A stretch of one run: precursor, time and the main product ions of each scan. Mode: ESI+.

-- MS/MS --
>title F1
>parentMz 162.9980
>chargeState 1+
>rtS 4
#mass	height
55.9349	3
80.9452	10
84.9598	44
90.9477	1
98.9558	4
102.9704	15
105.0334	3
115.9703	2
116.0022	1
116.9661	52
120.9809	10
123.9457	1
134.0125	4
138.9861	4
139.9822	100
140.0299	20
140.9818	6
143.9969	4

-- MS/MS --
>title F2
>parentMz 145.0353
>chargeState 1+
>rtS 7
#mass	height
56.9653	5
84.9598	100
85.9632	2
97.0076	6
102.9703	33
104.0085	1
116.0017	1
118.9672	1
120.9809	22
121.9662	6
122.0193	82
125.9863	1
134.0126	2
135.0077	2
138.9915	4
140.0303	1
145.0354	2

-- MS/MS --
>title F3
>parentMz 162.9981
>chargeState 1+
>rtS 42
#mass	height
55.9350	3
56.9653	3
80.9451	11
84.9598	42
85.0285	1
98.9557	4
102.9702	13
105.0336	3
115.9700	3
116.0017	2
116.9661	50
117.9662	2
120.9809	11
134.0127	3
138.9853	2
139.9822	100
140.0298	20
140.9817	6

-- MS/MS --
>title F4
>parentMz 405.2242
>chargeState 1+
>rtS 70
#mass	height
72.0809	12
86.0963	5
93.9171	5
93.9232	5
120.0809	12
167.8569	6
274.2531	6
277.2467	5
295.0268	6
405.2241	100

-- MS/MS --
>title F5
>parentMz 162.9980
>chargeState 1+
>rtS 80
#mass	height
56.9654	3
80.9452	12
84.9598	47
98.9558	4
102.9703	14
105.0336	4
115.9700	2
116.9662	51
116.9974	1
117.9661	1
120.9809	10
134.0125	4
135.0078	2
138.9860	3
139.9822	100
140.0298	17
140.9828	4
143.9967	3

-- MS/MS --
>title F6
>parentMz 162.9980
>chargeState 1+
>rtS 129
#mass	height
56.9653	1
80.9452	11
84.9597	36
98.9555	5
102.9702	12
105.0335	3
115.9698	2
116.9661	49
117.9662	1
117.9795	1
120.9809	8
134.0124	3
138.0343	1
138.9858	4
139.9821	100
140.0297	22
140.9816	5
143.9971	1

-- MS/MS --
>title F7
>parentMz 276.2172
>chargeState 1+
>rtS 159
#mass	height
69.0703	10
70.0654	13
81.0700	27
83.9554	7
84.0807	9
86.0965	27
101.0598	10
110.0707	8
120.0802	7
126.0914	8
141.1275	8
151.1241	8
231.0543	14
258.2055	64
276.2135	100

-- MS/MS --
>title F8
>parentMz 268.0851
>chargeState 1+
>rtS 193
#mass	height
56.9653	2
107.0488	2
147.0799	2
161.0958	2
171.0332	2
173.0963	6
189.0442	5
207.1017	26
208.1046	6
209.0488	3
221.1176	3
227.0590	37
245.0694	100
246.0739	1
249.1122	3
250.7874	2
263.0800	60
264.0844	5

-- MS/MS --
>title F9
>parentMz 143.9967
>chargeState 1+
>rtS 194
#mass	height
56.9652	12
60.9581	2
70.0128	4
79.0180	39
84.9598	100
88.0231	38
97.0076	5
97.0284	4
102.9702	33
120.0236	11
120.9808	24
121.9662	7
122.0192	44
134.0124	5
138.9914	3
143.9968	2

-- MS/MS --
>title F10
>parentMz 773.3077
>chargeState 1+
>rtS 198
#mass	height
70.0657	5
110.1502	4
166.0867	25
180.1021	71
221.8129	4
238.0390	4
245.1639	17
303.9110	5
305.1850	100
306.1886	17
348.1728	5

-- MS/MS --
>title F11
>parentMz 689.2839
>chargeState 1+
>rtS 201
#mass	height
83.0856	3
126.0914	5
180.1018	7
271.1436	6
285.1593	2
299.1379	15
329.1492	8
343.1649	44
344.1730	82
345.1771	8
464.2176	3
466.2331	47
467.2379	6
469.2556	7
565.2978	6
589.3010	2
591.3174	100
592.3190	16

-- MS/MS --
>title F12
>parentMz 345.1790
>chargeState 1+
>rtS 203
#mass	height
70.0655	1
81.0702	1
86.0965	1
95.0854	1
108.0805	1
121.0648	2
162.0882	1
178.0840	4
188.0680	2
190.0837	10
194.0805	2
202.0836	4
273.1656	6
285.1593	5
286.1666	1
327.1675	55
328.1714	6
345.1808	100

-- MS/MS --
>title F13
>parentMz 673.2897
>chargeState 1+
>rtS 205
#mass	height
83.0853	1
126.0914	1
164.0706	1
180.1015	2
271.1436	3
285.1591	5
325.1564	2
343.1653	37
344.1730	100
345.1764	10
381.1110	2
383.1273	1
468.2503	2
469.2569	8
470.2597	1
548.2054	8
549.2072	1
673.2900	31

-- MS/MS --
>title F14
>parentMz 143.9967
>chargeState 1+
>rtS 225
#mass	height
56.9652	19
70.0127	9
79.0180	88
81.0145	2
84.9598	100
88.0232	78
89.0212	2
97.0076	6
97.0283	5
102.9702	30
116.0019	2
120.0236	9
120.9808	21
121.9661	11
122.0192	47
134.0125	4
138.9912	3
143.9970	2

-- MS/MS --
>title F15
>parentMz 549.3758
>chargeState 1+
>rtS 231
#mass	height
51.0358	1
63.0515	1
83.0861	1
93.0697	1
114.8659	1
126.0736	1
126.0915	2
140.0685	2
166.0873	2
195.1012	1
549.3789	100

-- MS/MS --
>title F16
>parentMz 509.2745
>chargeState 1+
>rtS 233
#mass	height
83.0856	2
108.0806	1
126.0913	3
144.0808	31
168.1019	14
171.0916	2
180.1019	100
181.1051	5
217.0974	13
293.1858	8
305.1854	8
367.1649	1
492.2431	1
509.2736	2

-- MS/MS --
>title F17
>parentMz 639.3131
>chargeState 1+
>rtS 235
#mass	height
100.9684	6
108.1335	6
212.0657	40
224.0654	57
344.1737	6
345.1530	87
389.1446	66
390.1491	9
468.2537	9
470.2390	31
514.2294	100
515.2322	12
639.3140	57

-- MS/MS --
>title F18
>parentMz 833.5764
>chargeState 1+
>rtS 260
#mass	height
95.0856	4
145.1011	4
147.1167	4
157.1013	5
159.1170	5
161.1328	4
317.2267	4
325.2534	5
335.2368	21
343.2628	4
353.2475	72
354.2493	6
355.2636	14
371.2582	100
372.2631	11
373.2733	5
389.2685	21
407.2775	5

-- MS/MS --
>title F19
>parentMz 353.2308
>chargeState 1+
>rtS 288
#mass	height
81.0698	5
93.0697	5
95.0853	7
107.0854	5
109.1008	6
121.1007	3
147.1164	6
157.1009	5
159.1168	2
215.1797	10
253.1952	4
261.1841	4
271.2046	8
289.2173	11
299.2000	16
317.2097	6
335.2204	11
353.2290	100

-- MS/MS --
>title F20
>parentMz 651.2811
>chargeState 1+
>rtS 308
#mass	height
180.1018	29
252.0303	2
293.0952	2
305.0942	3
321.1262	3
329.0945	3
333.1254	10
347.1041	19
357.2772	2
359.1054	20
360.1107	2
365.1158	100
366.1197	7
377.1152	7
388.1325	2
472.1891	18
526.1985	10
651.2827	35

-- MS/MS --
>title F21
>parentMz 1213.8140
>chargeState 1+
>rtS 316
#mass	height
162.9346	3
213.1452	3
413.2368	20
429.2316	18
431.2457	19
447.2416	100
448.2443	22
449.2563	22
465.2537	6
467.2650	12
821.5192	20
823.0118	3
823.5367	13

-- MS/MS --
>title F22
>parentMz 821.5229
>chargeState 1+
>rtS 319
#mass	height
100.9829	1
110.0082	2
129.1482	1
225.1673	2
429.2285	17
431.2450	3
447.2415	100
448.2446	16
449.2551	2
465.2530	7
821.5188	9

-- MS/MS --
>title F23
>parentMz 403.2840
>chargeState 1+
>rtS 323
#mass	height
81.0702	20
95.0856	25
105.0698	16
107.0855	18
109.1012	21
119.0857	31
121.1012	30
133.1012	18
145.1009	10
149.0956	22
161.1326	40
207.1383	100
263.1634	38
357.2800	10
367.2632	33
384.2601	26
385.2721	41
403.2871	67

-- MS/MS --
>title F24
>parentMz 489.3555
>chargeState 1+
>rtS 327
#mass	height
69.0701	25
81.0699	19
93.0698	26
95.0854	51
107.0853	61
109.1010	100
119.0851	20
121.1011	46
123.1168	50
131.0861	20
133.1005	20
145.1015	23
147.1166	23
149.0962	66
159.1166	21
453.3361	77
454.3316	18
471.3474	39

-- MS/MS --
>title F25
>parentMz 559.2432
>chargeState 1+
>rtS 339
#mass	height
55.0546	2
93.0606	2
112.8765	2
130.9931	3
131.0460	3
146.1196	2
177.0331	18
330.0953	22
434.1600	100
435.1613	14
559.2420	13

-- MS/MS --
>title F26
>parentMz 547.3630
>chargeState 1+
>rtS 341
#mass	height
114.9933	3
386.7010	3
409.1815	4
411.1979	32
427.1903	6
429.2082	55
440.7346	4
447.2201	8
506.2535	13
529.3517	5
547.3615	100

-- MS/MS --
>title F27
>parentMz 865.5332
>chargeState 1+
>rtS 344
#mass	height
80.9480	100
82.9450	30
139.1123	4
186.0868	4
267.2001	5
301.9411	4
415.2842	5
435.2488	21
437.2656	45
472.3084	7
473.2398	84
473.3219	60
474.2437	9
474.3203	5
475.2400	14
475.3022	7
485.0541	5

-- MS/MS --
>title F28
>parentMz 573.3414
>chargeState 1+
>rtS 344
#mass	height
140.0688	2
146.0576	17
148.0733	25
184.0727	1
202.0837	100
203.0872	2
281.1622	8
283.1779	1
315.1670	76
316.1711	7
323.1715	1
327.1678	44
327.2064	1
328.1704	4
402.6758	1
448.2595	2
573.3403	29

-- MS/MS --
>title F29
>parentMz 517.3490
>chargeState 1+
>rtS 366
#mass	height
258.0369	4
337.2341	7
338.2459	7
339.2493	5
453.3082	100
454.3125	7
499.3424	10

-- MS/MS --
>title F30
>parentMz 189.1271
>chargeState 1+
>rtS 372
#mass	height
88.9526	16
120.9648	6
121.9730	6
138.0063	3
165.9998	5
174.1037	14
189.1275	100

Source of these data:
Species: Rattus norvegicus
Instrument: maXis
Study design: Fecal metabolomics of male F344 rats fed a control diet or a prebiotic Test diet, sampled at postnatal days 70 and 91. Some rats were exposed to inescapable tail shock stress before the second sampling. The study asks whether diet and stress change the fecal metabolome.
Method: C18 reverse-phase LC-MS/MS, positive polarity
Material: feces
Study: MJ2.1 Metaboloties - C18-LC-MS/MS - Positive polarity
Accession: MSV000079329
